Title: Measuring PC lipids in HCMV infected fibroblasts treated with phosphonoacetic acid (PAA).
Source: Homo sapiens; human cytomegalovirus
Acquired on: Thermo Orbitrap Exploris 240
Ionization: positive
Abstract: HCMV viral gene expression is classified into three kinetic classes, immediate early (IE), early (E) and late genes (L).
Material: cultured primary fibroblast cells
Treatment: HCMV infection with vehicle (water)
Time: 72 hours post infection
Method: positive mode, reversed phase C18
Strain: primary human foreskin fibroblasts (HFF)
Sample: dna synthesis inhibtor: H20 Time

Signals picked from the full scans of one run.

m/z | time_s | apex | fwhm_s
312.3261 | 841 | 9.7e4 | 23
1087.0344 | 842 | 1.0e5 | 8
946.9163 | 842 | 1.0e5 | 8
908.2598 | 842 | 8.1e4 | 9
498.2435 | 842 | 7.3e4 | 33
467.4934 | 842 | 6.9e4 | 20
444.4048 | 842 | 1.2e5 | 15
531.4619 | 842 | 7.4e4 | 11
1002.9407 | 843 | 1.8e5 | 7
890.8900 | 843 | 1.3e5 | 7
796.7905 | 844 | 5.0e5 | 6
754.7434 | 844 | 3.9e5 | 6
759.6987 | 844 | 3.3e5 | 6
755.7473 | 844 | 3.0e5 | 5
639.6588 | 844 | 2.9e5 | 14
810.8064 | 844 | 2.4e5 | 6
530.4198 | 844 | 9.2e4 | 12
536.1651 | 844 | 7.6e4 | 38
856.7900 | 845 | 4.3e5 | 6
1517.4675 | 845 | 3.9e5 | 4
667.6900 | 845 | 3.4e5 | 13
763.7322 | 845 | 2.2e5 | 6
624.2359 | 845 | 1.1e5 | 13
705.4200 | 845 | 7.6e4 | 10
807.7703 | 846 | 7.8e5 | 6
1543.4840 | 846 | 7.2e5 | 5
801.6883 | 846 | 4.1e5 | 6
1175.9907 | 846 | 3.7e5 | 6
1548.4404 | 846 | 2.5e5 | 4
453.3665 | 846 | 1.3e5 | 15
556.2547 | 846 | 1.0e5 | 16
921.6894 | 846 | 1.0e5 | 5
695.7216 | 846 | 9.7e4 | 11
485.4672 | 846 | 8.5e4 | 11
533.4392 | 846 | 8.0e4 | 44
468.0051 | 846 | 7.0e4 | 41
965.9299 | 847 | 3.9e5 | 6
964.9260 | 847 | 3.6e5 | 6
1049.0190 | 847 | 3.0e5 | 6
1035.0013 | 847 | 2.3e5 | 6
1006.9735 | 847 | 1.8e5 | 6
490.3889 | 847 | 1.7e5 | 98
439.4620 | 847 | 1.4e5 | 17
680.7029 | 847 | 1.1e5 | 51
489.3128 | 847 | 8.4e4 | 53
488.8721 | 848 | 1.1e5 | 13
582.8621 | 848 | 9.7e4 | 41
221.1172 | 849 | 8.4e4 | 33
1075.0364 | 850 | 5.0e5 | 7
1032.9886 | 850 | 3.2e5 | 8
1047.0045 | 850 | 2.6e5 | 6
995.8978 | 850 | 1.6e5 | 5
626.2818 | 850 | 7.3e4 | 20
806.7748 | 851 | 3.6e5 | 7
1061.0191 | 851 | 2.7e5 | 9
848.8220 | 851 | 1.2e5 | 9
318.2444 | 851 | 1.0e5 | 58
811.7306 | 851 | 8.5e4 | 5
1101.0507 | 852 | 3.9e5 | 8
1059.0046 | 852 | 3.1e5 | 8
1087.0356 | 852 | 2.7e5 | 6
1073.0207 | 852 | 1.9e5 | 8
882.8061 | 852 | 1.7e5 | 6
1016.9577 | 853 | 7.0e5 | 8
687.2013 | 854 | 8.2e4 | 35
1043.9763 | 855 | 2.2e5 | 7
515.8910 | 855 | 1.1e5 | 64
1085.0212 | 855 | 1.0e5 | 4
383.3672 | 855 | 7.9e4 | 6
1127.0681 | 856 | 1.2e5 | 4
908.2590 | 856 | 9.1e4 | 12
1042.9734 | 857 | 2.0e5 | 8
799.7299 | 857 | 8.5e4 | 4
304.2287 | 857 | 7.6e4 | 12
237.1961 | 857 | 7.2e4 | 9
795.7780 | 858 | 2.1e5 | 7
832.7901 | 858 | 1.3e5 | 4
824.8220 | 858 | 7.8e4 | 6
794.7743 | 859 | 2.4e5 | 6
878.8684 | 859 | 1.7e5 | 6
584.4733 | 859 | 7.2e4 | 12
625.2364 | 859 | 7.1e4 | 15
948.9318 | 860 | 1.0e5 | 7
1099.0354 | 860 | 6.6e4 | 7
453.4777 | 861 | 8.0e4 | 13
355.0699 | 861 | 8.0e4 | 28
654.3133 | 862 | 1.3e5 | 46
651.8659 | 862 | 8.0e4 | 24
497.3815 | 862 | 6.9e4 | 37
685.4355 | 863 | 7.8e4 | 7
589.1904 | 863 | 7.0e4 | 11
858.8059 | 864 | 2.4e5 | 6
695.7210 | 864 | 8.0e4 | 12
422.3263 | 865 | 1.1e5 | 29
592.4570 | 866 | 1.1e5 | 10
394.3466 | 866 | 8.8e4 | 28
496.4196 | 866 | 7.7e4 | 57
443.2197 | 867 | 9.6e4 | 9
556.4414 | 867 | 9.0e4 | 12
872.6510 | 867 | 8.8e4 | 26
230.2114 | 867 | 8.2e4 | 28
780.5684 | 867 | 7.0e4 | 6
1281.0524 | 868 | 3.8e5 | 6
532.4358 | 868 | 2.4e5 | 25
992.9579 | 868 | 1.8e5 | 8
1365.1473 | 868 | 1.3e5 | 4
1077.0514 | 868 | 1.3e5 | 4
544.1375 | 868 | 7.9e4 | 11
238.1025 | 868 | 7.3e4 | 22
306.2904 | 868 | 7.3e4 | 41
468.3889 | 868 | 6.8e4 | 25
787.7301 | 868 | 7.1e5 | 5
838.8373 | 868 | 6.1e5 | 6
884.8222 | 868 | 2.1e5 | 5
803.7041 | 868 | 1.5e5 | 5
1351.1311 | 868 | 1.3e5 | 4
738.5492 | 868 | 1.0e5 | 6
582.8621 | 868 | 9.5e4 | 14
1178.0069 | 868 | 9.4e4 | 5
640.6623 | 868 | 8.2e4 | 22
467.4935 | 868 | 7.8e4 | 26
520.4358 | 868 | 7.4e4 | 20
782.7748 | 869 | 8.3e5 | 5
852.8515 | 869 | 6.2e5 | 6
1574.5354 | 869 | 1.8e5 | 4
1179.0080 | 869 | 1.2e5 | 5
753.5679 | 869 | 9.8e4 | 50
498.2435 | 869 | 9.6e4 | 19
1035.0051 | 869 | 7.9e4 | 5
575.1753 | 869 | 7.8e4 | 13
724.5337 | 869 | 7.6e4 | 26
661.6167 | 869 | 7.4e4 | 7
536.1652 | 869 | 7.4e4 | 12
892.8842 | 870 | 7.1e5 | 6
864.8529 | 870 | 5.7e5 | 6
878.8686 | 870 | 4.6e5 | 5
813.7462 | 870 | 4.2e5 | 6
1018.9732 | 870 | 4.0e5 | 7
814.7491 | 870 | 3.6e5 | 6
1062.0241 | 870 | 1.9e5 | 5
835.8055 | 870 | 1.8e5 | 10
1103.0671 | 870 | 1.7e5 | 7
1089.0507 | 870 | 1.2e5 | 8
431.2379 | 870 | 1.1e5 | 14
829.7207 | 870 | 1.1e5 | 5
624.8470 | 870 | 8.6e4 | 31
485.4672 | 870 | 8.6e4 | 16
311.2945 | 870 | 6.5e4 | 21
1061.0209 | 871 | 1.6e5 | 6
1116.0720 | 871 | 8.4e4 | 4
1087.0369 | 872 | 1.3e5 | 8
453.4779 | 872 | 8.7e4 | 13
727.5059 | 872 | 6.7e4 | 8
1044.9886 | 873 | 3.2e5 | 6
1129.0826 | 873 | 1.3e5 | 6
1101.0515 | 873 | 9.0e4 | 6
1115.0673 | 873 | 7.4e4 | 6
217.1071 | 874 | 8.6e4 | 23
834.8058 | 875 | 2.5e5 | 7
705.4206 | 875 | 6.6e4 | 17
778.5538 | 876 | 1.1e5 | 42
876.8528 | 876 | 1.1e5 | 6
531.4620 | 876 | 1.0e5 | 35
1071.0050 | 877 | 1.2e5 | 9
707.4908 | 877 | 8.7e4 | 115
908.2588 | 877 | 8.5e4 | 11
371.1013 | 877 | 7.5e4 | 11
574.4464 | 879 | 7.6e4 | 46
860.8224 | 881 | 1.7e5 | 7
626.2822 | 882 | 9.7e4 | 18
300.0722 | 882 | 7.9e4 | 13
533.4027 | 882 | 6.9e4 | 15
556.4422 | 882 | 6.6e4 | 6
822.8062 | 883 | 1.6e5 | 6
467.3825 | 883 | 8.6e4 | 77
207.1856 | 883 | 8.4e4 | 33
443.2197 | 883 | 6.8e4 | 10
447.3469 | 884 | 1.5e5 | 11
1263.1872 | 884 | 1.5e5 | 4
547.4182 | 884 | 6.8e4 | 26
556.2549 | 885 | 7.8e4 | 48
719.4365 | 885 | 6.5e4 | 9
510.0520 | 886 | 1.2e5 | 40
886.8372 | 886 | 1.1e5 | 4
251.1642 | 886 | 6.9e4 | 33
485.4675 | 886 | 6.6e4 | 9
610.6244 | 888 | 7.8e4 | 38
467.4937 | 888 | 6.6e4 | 14
762.2187 | 889 | 7.4e4 | 39
545.4395 | 889 | 6.5e4 | 7
544.1377 | 890 | 7.0e4 | 22
612.1825 | 891 | 8.4e4 | 13
651.8658 | 892 | 8.9e4 | 13
536.1649 | 892 | 8.0e4 | 22
497.3812 | 892 | 6.5e4 | 5
394.3461 | 892 | 6.5e4 | 9
1073.0206 | 893 | 2.4e5 | 5
892.8846 | 893 | 2.2e5 | 6
312.3261 | 893 | 9.4e4 | 58
810.8064 | 893 | 8.8e4 | 5
561.1592 | 893 | 8.0e4 | 24
558.4514 | 893 | 7.9e4 | 40
836.8217 | 894 | 7.0e5 | 5
878.8684 | 894 | 4.3e5 | 6
906.9002 | 894 | 1.9e5 | 6
841.7764 | 894 | 1.7e5 | 6
624.2359 | 894 | 1.2e5 | 15
691.4049 | 894 | 6.7e4 | 26
920.9157 | 894 | 3.8e5 | 6
705.4211 | 894 | 1.1e5 | 13
680.7028 | 894 | 9.0e4 | 33
800.5943 | 894 | 6.9e4 | 7
738.5496 | 894 | 6.7e4 | 27
575.1748 | 895 | 8.4e4 | 10
306.2903 | 895 | 8.1e4 | 14
718.8371 | 895 | 7.0e4 | 13
700.2539 | 896 | 7.3e4 | 13
556.4413 | 896 | 6.5e4 | 12
256.0460 | 897 | 2.2e5 | 278
862.8378 | 897 | 1.8e5 | 5
815.5849 | 897 | 8.1e4 | 8
238.1671 | 897 | 7.7e4 | 13
443.2197 | 898 | 9.1e4 | 6
311.2944 | 899 | 7.7e4 | 18
804.6043 | 899 | 6.7e4 | 13
520.4357 | 900 | 7.2e4 | 38
258.1798 | 901 | 1.6e5 | 11
498.2436 | 901 | 7.5e4 | 30
215.2198 | 901 | 6.5e4 | 8
614.4834 | 902 | 9.9e4 | 66
699.2557 | 902 | 9.6e4 | 55
217.1071 | 903 | 7.6e4 | 32
252.2070 | 904 | 6.5e4 | 9
531.4620 | 905 | 8.2e4 | 25
738.5494 | 905 | 7.9e4 | 15
473.4394 | 905 | 6.6e4 | 14
430.3891 | 906 | 1.7e5 | 8
780.5671 | 906 | 8.0e4 | 16
482.0204 | 907 | 7.3e4 | 13
908.2577 | 907 | 6.6e4 | 9
1331.2496 | 908 | 3.5e5 | 6
564.4254 | 908 | 9.8e4 | 35
431.2377 | 908 | 9.1e4 | 24
712.4861 | 908 | 7.7e4 | 11
624.8467 | 908 | 7.6e4 | 37
438.3785 | 908 | 7.2e4 | 49
685.4357 | 908 | 6.6e4 | 25
453.4779 | 909 | 7.7e4 | 27
626.2822 | 911 | 7.7e4 | 13
210.1852 | 911 | 7.6e4 | 18
446.8876 | 912 | 1.6e5 | 26
611.1849 | 912 | 1.0e5 | 176
227.2062 | 912 | 7.6e4 | 17
372.3190 | 913 | 1.4e5 | 9
544.1376 | 913 | 8.6e4 | 32
530.4201 | 913 | 8.3e4 | 14
695.7217 | 914 | 7.8e4 | 11
497.3812 | 914 | 6.5e4 | 28
687.2014 | 915 | 8.9e4 | 75
864.8531 | 916 | 4.6e5 | 4
369.3516 | 916 | 2.7e5 | 7
948.9465 | 916 | 2.3e5 | 4
906.8998 | 916 | 2.0e5 | 5
920.9154 | 916 | 1.1e5 | 5
934.9313 | 917 | 1.0e5 | 4
213.2042 | 917 | 8.3e4 | 62
869.8085 | 917 | 8.1e4 | 4
452.3937 | 917 | 7.9e4 | 7
612.1817 | 917 | 6.9e4 | 8
238.1026 | 918 | 8.8e4 | 25
719.4362 | 919 | 9.1e4 | 32
488.8720 | 919 | 8.7e4 | 15
691.4048 | 919 | 7.5e4 | 17
422.3265 | 920 | 1.1e5 | 30
561.4342 | 920 | 7.1e4 | 46
821.5216 | 920 | 6.6e4 | 6
467.3825 | 921 | 9.7e4 | 84
592.4572 | 921 | 9.2e4 | 40
545.4390 | 921 | 7.5e4 | 15
536.1649 | 921 | 6.8e4 | 11
431.2376 | 921 | 8.7e4 | 42
575.1749 | 922 | 8.4e4 | 24
444.4048 | 923 | 9.8e4 | 29
201.2043 | 926 | 1.3e5 | 8
651.8654 | 926 | 7.1e4 | 9
556.4412 | 927 | 6.8e4 | 14
468.3890 | 927 | 6.7e4 | 44
685.4361 | 927 | 6.6e4 | 8
310.9128 | 927 | 6.6e4 | 12
907.2601 | 929 | 1.2e5 | 26
762.2184 | 929 | 6.8e4 | 20
862.6469 | 930 | 1.0e5 | 44
575.1749 | 930 | 7.8e4 | 6
624.8467 | 931 | 7.2e4 | 16
804.6044 | 931 | 6.7e4 | 15
394.3465 | 932 | 9.4e4 | 21
496.4201 | 932 | 8.1e4 | 24
680.7028 | 932 | 7.7e4 | 25
300.0722 | 933 | 8.8e4 | 21
217.1070 | 933 | 8.0e4 | 16
1400.3157 | 934 | 1.3e5 | 5
908.2582 | 934 | 7.5e4 | 13
354.8946 | 934 | 7.3e4 | 8
1399.3131 | 935 | 8.8e4 | 6
547.4185 | 935 | 8.0e4 | 20
266.2226 | 935 | 7.1e4 | 14
221.1172 | 935 | 7.1e4 | 64
600.4676 | 935 | 6.5e4 | 9
531.4622 | 937 | 7.7e4 | 20
331.2482 | 937 | 7.0e4 | 10
753.5682 | 938 | 1.1e5 | 27
238.1026 | 938 | 8.3e4 | 13
558.4515 | 938 | 8.3e4 | 14
262.1520 | 938 | 8.0e4 | 16
520.4358 | 940 | 7.6e4 | 10
640.2977 | 941 | 1.4e5 | 47
533.4026 | 941 | 8.9e4 | 29
862.6473 | 941 | 7.0e4 | 11
209.0808 | 941 | 6.9e4 | 13
804.6050 | 941 | 6.7e4 | 7
438.3787 | 943 | 8.3e4 | 18
536.1650 | 943 | 7.5e4 | 17
685.4360 | 943 | 7.3e4 | 9
780.5671 | 944 | 1.0e5 | 10
467.4934 | 945 | 8.9e4 | 81
238.1671 | 945 | 6.5e4 | 22
724.5337 | 946 | 1.0e5 | 71
453.4778 | 946 | 8.6e4 | 25
236.1726 | 946 | 7.5e4 | 23
691.4051 | 947 | 8.2e4 | 16
251.1640 | 948 | 7.0e4 | 10
512.4154 | 949 | 1.1e5 | 30
624.8471 | 949 | 7.5e4 | 5
562.2816 | 949 | 7.2e4 | 21
906.2593 | 950 | 1.1e5 | 68
562.4463 | 950 | 1.1e5 | 34
596.6085 | 950 | 9.1e4 | 50
614.4833 | 951 | 8.2e4 | 16
584.4731 | 951 | 8.0e4 | 9
451.3752 | 951 | 7.2e4 | 15
473.4392 | 951 | 6.5e4 | 9
575.1749 | 954 | 8.4e4 | 29
733.4510 | 954 | 7.2e4 | 6
217.1070 | 956 | 8.7e4 | 8
215.2199 | 956 | 6.6e4 | 7
561.1591 | 957 | 8.3e4 | 39
209.0808 | 957 | 6.5e4 | 6
221.1172 | 958 | 9.3e4 | 57
591.4364 | 959 | 9.2e4 | 52
220.2060 | 960 | 7.5e4 | 82
394.3464 | 961 | 7.3e4 | 24
695.7216 | 961 | 6.8e4 | 7
266.2227 | 962 | 7.5e4 | 27
558.4515 | 963 | 9.1e4 | 14
626.2819 | 966 | 1.0e5 | 38
298.2112 | 966 | 6.8e4 | 39
556.4424 | 967 | 7.5e4 | 9
804.6052 | 967 | 7.4e4 | 5
872.6510 | 968 | 9.5e4 | 27
492.1659 | 968 | 8.7e4 | 21
300.0723 | 968 | 7.3e4 | 22
591.4364 | 969 | 8.9e4 | 14
482.0205 | 969 | 8.4e4 | 41
753.5682 | 969 | 8.3e4 | 39
611.1849 | 970 | 1.2e5 | 39
217.1070 | 970 | 9.2e4 | 5
531.4622 | 970 | 8.7e4 | 33
496.4194 | 970 | 8.5e4 | 20
691.4056 | 970 | 8.0e4 | 8
251.1641 | 970 | 7.7e4 | 12
700.2535 | 970 | 7.1e4 | 8
556.2548 | 970 | 6.6e4 | 24
394.3462 | 970 | 6.5e4 | 7
907.2604 | 971 | 8.4e4 | 12
520.4358 | 973 | 9.3e4 | 26
584.4731 | 973 | 7.5e4 | 16
230.2114 | 974 | 7.9e4 | 40
596.6085 | 974 | 7.8e4 | 35
685.4353 | 974 | 6.7e4 | 9
578.4414 | 974 | 1.0e5 | 107
908.2583 | 975 | 9.3e4 | 40
237.1962 | 975 | 7.2e4 | 20
592.4572 | 976 | 1.0e5 | 8
687.2017 | 976 | 7.3e4 | 27
468.3889 | 976 | 6.8e4 | 31
438.3786 | 977 | 7.1e4 | 32
200.2009 | 978 | 5.8e5 | 415
533.4026 | 978 | 9.3e4 | 29
240.2323 | 978 | 9.2e4 | 49
453.4778 | 978 | 8.2e4 | 17
707.4910 | 979 | 8.9e4 | 11
562.4467 | 981 | 1.1e5 | 17
444.4047 | 981 | 8.8e4 | 78
533.4392 | 982 | 9.8e4 | 61
313.1432 | 983 | 6.5e4 | 11
379.9165 | 985 | 1.4e5 | 9
733.4519 | 985 | 6.6e4 | 9
564.4255 | 986 | 7.4e4 | 40
210.1852 | 987 | 8.2e4 | 24
394.3463 | 987 | 7.7e4 | 19
